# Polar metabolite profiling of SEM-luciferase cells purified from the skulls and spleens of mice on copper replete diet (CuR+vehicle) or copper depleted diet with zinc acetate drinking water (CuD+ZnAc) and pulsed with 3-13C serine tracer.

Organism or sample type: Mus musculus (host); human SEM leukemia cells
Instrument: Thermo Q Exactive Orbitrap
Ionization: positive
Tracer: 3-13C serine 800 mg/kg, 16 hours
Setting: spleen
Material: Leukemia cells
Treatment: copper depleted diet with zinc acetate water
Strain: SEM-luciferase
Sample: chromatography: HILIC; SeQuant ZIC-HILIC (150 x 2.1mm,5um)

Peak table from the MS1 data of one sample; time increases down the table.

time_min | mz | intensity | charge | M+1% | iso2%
5.54 | 84.080 | 1.0e5 | - | - | -
5.54 | 357.198 | 1.0e5 | - | - | -
5.54 | 283.069 | 9.8e4 | - | - | -
5.54 | 780.558 | 8.2e4 | - | - | -
5.56 | 179.125 | 3.1e5 | - | - | -
5.56 | 709.458 | 1.1e5 | - | - | -
5.56 | 377.307 | 1.0e5 | - | - | -
5.56 | 324.276 | 9.5e4 | - | - | -
5.58 | 388.029 | 1.2e6 | - | - | -
5.58 | 348.040 | 1.0e6 | - | - | -
5.58 | 257.071 | 1.0e6 | - | - | -
5.58 | 366.048 | 8.6e5 | - | - | -
5.58 | 428.059 | 8.4e5 | - | - | -
5.58 | 112.086 | 7.5e5 | - | - | -
5.58 | 293.088 | 7.5e5 | - | - | -
5.58 | 165.086 | 7.3e5 | - | - | -
5.58 | 249.102 | 7.0e5 | - | - | -
5.58 | 240.046 | 6.9e5 | - | - | -
5.58 | 201.086 | 6.8e5 | - | - | -
5.58 | 365.064 | 6.1e5 | - | - | -
5.58 | 444.018 | 5.8e5 | - | - | -
5.58 | 583.072 | 5.3e5 | - | - | -
5.58 | 176.127 | 4.9e5 | - | - | -
5.58 | 258.053 | 4.8e5 | - | - | -
5.58 | 174.039 | 4.2e5 | - | - | -
5.58 | 409.055 | 4.2e5 | - | - | -
5.58 | 112.039 | 4.1e5 | - | - | -
5.58 | 384.058 | 4.0e5 | - | - | -
5.58 | 217.079 | 3.5e5 | - | - | -
5.58 | 215.064 | 3.3e5 | - | - | -
5.58 | 122.071 | 3.2e5 | - | - | -
5.58 | 140.081 | 3.2e5 | - | - | -
5.58 | 129.102 | 3.1e5 | - | - | -
5.58 | 426.011 | 2.9e5 | - | - | -
5.58 | 316.050 | 2.8e5 | - | - | -
5.58 | 219.094 | 2.7e5 | - | - | -
5.58 | 118.090 | 2.6e5 | - | - | -
5.58 | 166.070 | 2.5e5 | - | - | -
5.58 | 152.056 | 2.5e5 | - | - | -
5.58 | 485.096 | 2.5e5 | - | - | -
